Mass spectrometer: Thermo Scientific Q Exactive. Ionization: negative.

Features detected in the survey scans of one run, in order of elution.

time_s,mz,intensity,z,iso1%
270,83.050,3.3e4,-,-
271,269.964,4.0e4,-,-
271,227.015,3.1e4,-,-
273,140.963,3.1e5,-,-
273,246.003,3.9e4,-,-
274,123.989,4.4e4,-,-
274,118.969,3.0e4,-,-
275,148.906,1.5e5,-,-
275,187.107,3.0e4,-,-
276,254.982,1.1e5,-,-
277,141.070,3.1e5,-,-
277,83.050,2.9e4,-,-
277,203.930,3.1e4,-,-
278,140.963,3.2e5,-,-
279,182.921,1.7e5,-,-
279,179.919,4.7e4,-,-
279,376.968,3.1e4,-,-
280,288.014,7.0e4,-,-
280,204.970,4.7e4,-,-
280,160.935,2.4e5,-,-
280,311.975,5.6e4,-,-
280,525.665,4.2e4,-,-
280,118.969,2.9e4,-,-
283,118.969,3.5e4,-,-
283,141.070,3.0e5,-,-
283,222.135,2.2e5,1,10
283,513.664,3.1e4,-,-
285,148.906,1.2e5,-,-
285,159.939,8.4e4,-,-
285,238.095,4.2e4,-,-
286,114.936,1.8e5,-,-
286,501.665,3.1e4,-,-
286,140.963,3.1e5,-,-
286,254.015,4.0e4,-,-
287,310.091,9.1e4,-,-
287,161.936,3.1e4,-,-
288,168.013,5.9e4,-,-
288,183.992,3.0e4,-,-
289,146.046,6.5e4,-,-
289,204.970,4.5e4,-,-
290,182.921,1.6e5,-,-
290,184.919,7.7e4,-,-
290,103.024,5.1e4,-,-
290,83.050,3.0e4,-,-
291,121.072,3.8e4,-,-
292,141.071,3.0e5,-,-
293,182.921,1.4e5,-,-
293,184.996,4.4e4,-,-
293,116.032,3.9e4,-,-
295,182.921,1.6e5,-,-
295,118.005,3.2e4,-,-
296,204.970,5.4e4,-,-
297,158.910,3.2e4,-,-
299,148.906,1.1e5,-,-
299,274.068,4.9e4,-,-
301,182.921,1.4e5,-,-
302,246.056,6.9e4,-,-
302,261.067,5.8e4,-,-
302,212.068,4.9e4,-,-
303,148.906,1.4e5,-,-
303,145.030,2.9e4,-,-
304,213.015,6.2e4,-,-
304,201.983,3.1e4,-,-
304,83.050,3.3e4,-,-
304,299.069,3.3e4,-,-
305,184.995,7.5e4,-,-
305,182.921,1.6e5,-,-
305,103.025,4.1e4,-,-
307,171.958,2.3e5,-,-
307,143.023,1.5e5,-,-
307,148.906,1.4e5,-,-
307,173.956,1.0e5,-,-
307,156.027,6.3e4,-,-
307,409.103,4.3e4,-,-
307,393.142,2.9e4,-,-
307,185.157,9.4e4,-,-
307,213.150,7.9e4,-,-
307,100.031,7.5e4,-,-
307,210.076,6.5e4,-,-
307,248.197,5.9e4,-,-
307,475.133,5.1e4,-,-
307,245.139,3.5e4,-,-
307,158.910,3.4e4,-,-
307,349.082,3.2e4,-,-
307,227.129,2.9e4,-,-
308,90.019,3.1e5,-,-
308,185.156,8.5e4,-,-
308,131.045,8.1e4,-,-
308,117.929,4.5e4,-,-
308,84.022,3.6e4,-,-
308,288.054,3.5e4,-,-
308,140.036,3.0e4,-,-
308,231.082,3.0e4,-,-
308,211.073,2.6e5,-,-
308,75.000,9.0e4,-,-
308,331.097,4.0e4,-,-
308,225.027,3.8e4,-,-
308,134.036,3.2e4,-,-
308,76.039,3.0e4,-,-
309,371.160,3.1e5,-,-
309,158.939,2.3e5,-,-
309,242.176,1.8e5,-,-
309,89.043,1.7e5,-,-
309,373.125,1.4e5,-,-
309,565.229,1.3e5,-,-
309,187.072,7.3e4,-,-
309,145.087,5.9e4,-,-
309,285.001,4.3e4,-,-
309,132.819,4.0e4,-,-
309,186.077,3.8e4,-,-
309,416.142,3.2e4,-,-
309,122.045,2.9e4,-,-
309,221.800,6.5e4,-,-
309,117.038,5.2e4,-,-
309,148.052,3.5e4,-,-
309,80.917,3.4e4,-,-
309,365.182,3.1e4,-,-
310,136.862,2.0e5,-,-
310,183.060,1.1e5,-,-
310,147.030,8.5e4,-,-
310,134.895,3.5e4,-,-
310,144.012,3.3e4,-,-
310,351.166,3.3e4,-,-
310,132.013,3.1e4,-,-
311,136.052,3.1e5,-,-
311,195.051,2.5e5,-,-
311,179.056,2.2e5,-,-
311,118.970,1.6e5,-,-
311,187.080,1.2e5,-,-
311,175.061,1.1e5,-,-
311,195.077,6.6e4,-,-
311,222.046,5.9e4,-,-
311,377.146,5.6e4,-,-
311,212.835,5.1e4,-,-
311,145.014,4.8e4,-,-
311,166.062,4.7e4,-,-
311,315.181,3.3e4,-,-
311,243.179,3.2e4,-,-
311,215.129,3.2e4,-,-
311,220.049,1.7e5,-,-
311,113.025,1.2e5,-,-
311,115.004,9.6e4,-,-
311,381.150,6.7e4,-,-
311,105.019,6.1e4,-,-
311,197.808,5.3e4,-,-
311,219.037,4.8e4,-,-
311,195.811,4.5e4,-,-
311,91.031,4.3e4,-,-
311,98.967,3.9e4,-,-
311,307.140,3.7e4,-,-
311,130.040,3.2e4,-,-
311,372.129,3.2e4,-,-
311,158.910,3.1e4,-,-
311,205.051,3.1e4,-,-
311,162.839,2.9e4,-,-
311,85.974,2.9e4,-,-
312,247.068,2.5e5,-,-
312,138.860,1.5e5,-,-
312,244.094,1.4e5,-,-
312,289.050,1.3e5,-,-
312,116.035,1.1e5,-,-
312,215.033,9.4e4,-,-
312,192.958,5.8e4,-,-
312,110.025,5.6e4,-,-
312,83.050,4.2e4,-,-
312,225.796,4.0e4,-,-
312,100.023,3.8e4,-,-
312,183.069,3.6e4,-,-
312,217.030,3.4e4,-,-
312,73.020,3.3e4,-,-
312,130.135,2.9e4,-,-
312,154.062,2.2e5,-,-
312,378.142,2.1e5,-,-
312,327.100,1.7e5,-,-
312,242.052,1.3e5,-,-
312,250.076,1.2e5,-,-
312,185.118,8.4e4,-,-
312,267.079,7.9e4,-,-
312,217.108,6.9e4,-,-
312,239.077,6.6e4,-,-
312,377.130,6.5e4,-,-
312,223.798,6.4e4,-,-
312,243.082,5.7e4,-,-
312,86.025,4.4e4,-,-
312,218.103,3.6e4,-,-
313,199.097,1.5e5,-,-
313,184.996,7.3e4,-,-
313,130.051,6.9e4,-,-
313,191.092,5.7e4,-,-
313,87.027,4.6e4,-,-
313,185.045,3.7e4,-,-
313,160.061,2.9e4,-,-
314,124.905,1.1e5,-,-
314,253.086,7.3e4,-,-
314,249.069,3.6e4,-,-
314,160.842,3.1e4,-,-
314,144.075,2.9e4,-,-
314,116.935,1.7e5,-,-
314,83.001,6.6e4,-,-
314,123.858,6.3e4,-,-
314,247.948,4.8e4,-,-
314,214.833,4.6e4,-,-
314,163.908,4.2e4,-,-
314,349.187,4.0e4,-,-
314,352.046,3.5e4,-,-
314,113.989,2.9e4,-,-
315,179.038,2.3e5,-,-
315,161.045,1.3e5,-,-
315,83.049,7.5e4,-,-
315,123.946,6.8e4,-,-
315,267.999,5.4e4,-,-
315,125.945,5.2e4,-,-
315,132.917,4.1e4,-,-
315,134.916,4.1e4,-,-
315,177.040,3.2e4,-,-
315,144.030,3.0e4,-,-
316,84.028,1.7e5,-,-
316,133.051,7.3e4,-,-
316,83.001,7.0e4,-,-
316,102.056,6.5e4,-,-
316,78.959,3.1e4,-,-
316,155.035,2.9e4,-,-
317,77.015,4.4e4,-,-
317,96.009,3.3e4,-,-
317,103.004,3.5e5,-,-
317,173.118,3.7e4,-,-
318,141.071,3.1e5,-,-
318,217.108,7.5e4,-,-
318,125.018,3.5e4,-,-
318,157.087,2.2e5,-,-
318,125.854,4.9e4,-,-
320,100.004,6.5e4,-,-
320,120.987,3.6e4,-,-
320,114.936,3.4e5,-,-
320,96.970,1.7e5,-,-
320,305.023,1.2e5,-,-
320,157.871,1.0e5,-,-
320,202.029,6.8e4,-,-
320,345.016,5.5e4,-,-
320,368.977,3.2e4,-,-
321,199.009,3.0e4,-,-
321,125.855,4.2e4,-,-
321,120.988,3.1e4,-,-
322,123.858,6.8e4,-,-
322,234.976,2.4e5,-,-
322,182.921,1.6e5,-,-
322,137.024,1.3e5,-,-
322,263.012,9.0e4,-,-
322,94.972,8.0e4,-,-
322,410.987,3.3e4,-,-
322,231.124,3.1e4,-,-
323,137.905,4.1e4,-,-
324,220.996,5.5e4,-,-
324,299.006,1.5e5,-,-
324,236.971,1.0e5,-,-
324,105.955,8.5e4,-,-
324,314.946,5.3e4,-,-
324,387.026,5.1e4,-,-
324,74.024,4.6e4,-,-
325,181.009,1.2e5,-,-
325,328.984,7.7e4,-,-
325,251.071,6.9e4,-,-
325,226.801,5.8e4,-,-
325,381.009,3.8e4,-,-
325,83.050,3.4e4,-,-
326,159.869,8.5e4,-,-
326,188.056,7.5e4,-,-
326,72.993,5.8e4,-,-
326,224.023,4.2e4,-,-
326,338.999,3.3e4,-,-
326,183.898,3.3e4,-,-
326,162.982,2.9e4,-,-
327,162.960,3.9e4,-,-
327,144.916,3.4e4,-,-
327,100.926,3.3e4,-,-
327,99.926,3.3e5,-,-
327,127.001,2.3e5,-,-
327,246.981,1.8e5,-,-
327,283.028,7.5e4,-,-
327,286.974,7.4e4,-,-
327,228.932,2.9e4,-,-
327,164.984,2.9e4,-,-
328,174.992,2.3e5,-,-
328,92.975,2.0e5,-,-
328,224.803,1.2e5,-,-
328,204.970,1.1e5,-,-
328,256.995,5.0e4,-,-
328,215.838,4.1e4,-,-
328,132.982,3.3e4,-,-
328,270.942,4.8e4,-,-
328,123.989,3.9e4,-,-
328,76.970,3.2e4,-,-
328,119.947,3.1e4,-,-
329,172.958,7.7e4,-,-
329,123.947,4.8e4,-,-
329,125.855,3.8e4,-,-
329,198.954,3.7e4,-,-
329,178.815,3.5e4,-,-
329,247.843,3.4e4,-,-
329,134.816,3.2e4,-,-
329,245.845,3.0e4,-,-
330,143.915,2.7e5,-,-
330,157.872,2.1e5,-,-
330,148.906,1.5e5,-,-
330,127.997,1.0e5,-,-
330,101.981,4.7e4,-,-
330,344.958,4.4e4,-,-
330,103.025,3.3e4,-,-
330,114.936,2.9e5,-,-
330,135.030,1.7e5,-,-
330,262.955,6.6e4,-,-
330,142.996,5.2e4,-,-
330,139.020,3.7e4,-,-
330,186.113,3.0e4,-,-
331,165.040,1.0e5,-,-
331,83.050,4.0e4,-,-
331,76.012,3.4e4,-,-
331,251.097,3.4e5,-,-
331,162.940,1.7e5,-,-
331,156.912,1.5e5,-,-
331,179.918,9.6e4,-,-
331,144.067,8.0e4,-,-
331,82.041,7.5e4,-,-
331,116.044,6.9e4,-,-
331,244.113,4.5e4,-,-
331,376.906,4.3e4,-,-
331,120.987,3.7e4,-,-
331,181.917,3.5e4,-,-
331,183.992,3.0e4,-,-
332,113.061,2.7e5,-,-
332,105.955,2.1e5,-,-
332,363.202,2.0e5,-,-
332,168.067,1.7e5,-,-
332,379.197,1.4e5,-,-
332,317.160,1.1e5,-,-
332,111.045,1.1e5,-,-
332,333.155,1.0e5,-,-
332,275.150,9.2e4,-,-
332,88.040,8.3e4,-,-
332,137.061,7.6e4,-,-
332,183.060,7.4e4,-,-
332,95.050,5.7e4,-,-
332,321.155,5.6e4,-,-
332,199.134,5.2e4,-,-
332,319.176,4.5e4,-,-
332,235.119,4.0e4,-,-
332,120.017,3.7e4,-,-
332,139.051,3.3e4,-,-
333,180.957,2.2e5,-,-
333,305.161,1.2e5,-,-
333,375.202,1.1e5,-,-
333,97.977,1.1e5,-,-
333,215.051,1.1e5,-,-
333,264.094,9.3e4,-,-
333,294.903,8.8e4,-,-
333,182.955,8.6e4,-,-
333,460.330,8.5e4,-,-
333,128.045,8.2e4,-,-
333,241.108,8.0e4,-,-
333,354.028,7.6e4,-,-
333,361.187,7.4e4,-,-
333,299.150,6.6e4,-,-
333,347.171,6.2e4,-,-
333,403.264,5.3e4,-,-
333,239.997,1.4e5,-,-
333,490.857,8.7e4,-,-
333,387.038,6.3e4,-,-
334,314.980,2.9e5,-,-
334,490.914,9.2e4,-,-
334,533.928,7.3e4,-,-
334,301.000,6.6e4,-,-
334,120.038,6.3e4,-,-
334,670.836,6.0e4,-,-
334,187.001,5.7e4,-,-
334,160.993,2.1e5,-,-
334,534.922,1.5e5,-,-
334,240.952,1.4e5,-,-
334,158.058,9.9e4,-,-
334,145.969,7.7e4,-,-
334,507.891,5.6e4,-,-
334,534.903,4.4e4,-,-
334,340.927,4.2e4,-,-
335,159.965,2.9e5,-,-
335,134.944,2.2e5,-,-
335,97.977,1.8e5,-,-
335,338.929,1.6e5,-,-
335,352.735,1.2e5,-,-
335,508.886,1.2e5,-,-
335,258.964,1.0e5,-,-
335,356.941,3.2e5,-,-
335,454.918,3.0e5,-,-
335,550.878,2.9e5,1,18
335,648.855,2.4e5,1,20
335,686.811,2.3e5,1,27
335,630.902,1.9e5,1,25
335,352.732,1.8e5,-,-
335,353.155,1.8e5,-,-
335,588.834,1.8e5,-,-
335,784.788,1.7e5,-,-
335,842.829,1.6e5,-,-
